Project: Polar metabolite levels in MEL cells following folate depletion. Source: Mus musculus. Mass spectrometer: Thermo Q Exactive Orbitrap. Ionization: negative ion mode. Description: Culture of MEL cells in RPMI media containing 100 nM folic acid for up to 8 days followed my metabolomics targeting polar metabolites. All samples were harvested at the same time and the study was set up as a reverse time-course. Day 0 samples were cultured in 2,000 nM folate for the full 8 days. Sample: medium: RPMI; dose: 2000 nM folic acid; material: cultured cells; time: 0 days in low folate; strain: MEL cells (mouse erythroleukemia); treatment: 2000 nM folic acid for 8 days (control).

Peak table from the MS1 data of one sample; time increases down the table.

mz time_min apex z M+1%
114.937 14.78 3.4e4 - -
164.940 14.81 2.7e4 - -
257.926 14.83 3.0e4 - -
90.972 14.86 5.3e5 - -
195.907 14.86 1.3e5 - -
116.929 14.88 4.7e5 - -
96.970 14.88 4.7e5 - -
94.993 14.88 3.3e5 - -
121.030 14.88 1.7e5 - -
117.929 14.91 6.2e4 - -
196.904 14.91 3.7e4 - -
273.884 14.96 4.0e4 - -
74.994 14.98 2.7e4 - -
90.972 15.01 5.4e5 - -
96.978 15.01 1.4e5 - -
272.884 15.03 1.9e5 - -
112.938 15.11 5.9e4 - -
125.900 15.11 5.3e4 - -
350.862 15.11 3.7e4 - -
110.025 15.13 2.3e5 - -
192.912 15.18 4.1e4 - -
117.020 15.21 2.2e5 - -
312.173 15.21 2.5e4 - -
96.970 15.26 4.4e5 - -
94.993 15.28 3.6e5 - -
123.902 15.28 1.6e5 - -
111.009 15.31 2.9e5 - -
298.915 15.31 6.7e4 - -
125.900 15.33 5.7e4 - -
320.897 15.33 4.9e4 - -
96.970 15.46 4.0e5 - -
220.937 15.46 4.1e4 - -
99.009 15.49 1.6e5 - -
238.893 15.49 5.3e4 - -
117.020 15.51 2.3e5 - -
84.009 15.56 5.1e5 - -
96.978 15.56 1.3e5 - -
121.030 15.59 1.6e5 - -
125.900 15.59 5.8e4 - -
318.859 15.59 5.2e4 - -
117.020 15.64 1.9e5 - -
128.036 15.71 4.8e5 - -
117.020 15.71 2.2e5 - -
125.900 15.71 4.3e4 - -
194.941 15.71 3.1e4 - -
96.970 15.74 3.9e5 - -
172.918 15.74 3.0e4 - -
125.900 15.79 5.4e4 - -
296.884 15.79 3.0e4 - -
147.030 15.91 2.3e5 - -
121.030 15.94 1.7e5 - -
84.009 15.96 5.4e5 - -
125.901 15.96 4.6e4 - -
256.891 16.01 3.7e4 - -
101.025 16.04 2.4e5 - -
96.970 16.06 3.8e5 - -
95.980 16.06 1.9e5 - -
125.901 16.16 4.4e4 - -
96.978 16.19 1.2e5 - -
84.009 16.21 4.4e5 - -
128.036 16.24 4.4e5 - -
96.970 16.24 3.8e5 - -
90.972 16.29 5.2e5 - -
94.993 16.29 4.5e5 - -
117.020 16.29 2.2e5 - -
125.900 16.29 4.9e4 - -
116.929 16.31 3.1e5 - -
96.978 16.44 1.1e5 - -
84.009 16.47 3.9e5 - -
147.030 16.49 2.1e5 - -
154.948 16.49 8.7e4 - -
125.900 16.49 4.4e4 - -
84.009 16.54 4.2e5 - -
96.978 16.59 1.1e5 - -
110.025 16.62 2.2e5 - -
84.009 16.67 4.9e5 - -
116.929 16.69 3.2e5 - -
117.020 16.72 2.1e5 - -
130.088 16.74 1.6e5 - -
125.900 16.74 3.6e4 - -
84.009 16.82 4.2e5 - -
128.036 16.84 4.4e5 - -
96.978 16.84 1.2e5 - -
116.929 16.92 3.5e5 - -
84.009 16.92 3.2e5 - -
121.030 16.92 1.7e5 - -
96.978 16.94 1.1e5 - -
125.900 16.94 4.4e4 - -
128.036 16.99 4.1e5 - -
125.900 17.09 3.6e4 - -
105.020 17.12 1.7e5 - -
96.978 17.12 1.1e5 - -
117.020 17.14 2.2e5 - -
116.929 17.22 4.3e5 - -
128.036 17.27 4.4e5 - -
95.980 17.27 1.8e5 - -
96.978 17.35 1.2e5 - -
96.970 17.37 3.4e5 - -
111.009 17.37 2.4e5 - -
328.926 17.37 2.1e5 1 17
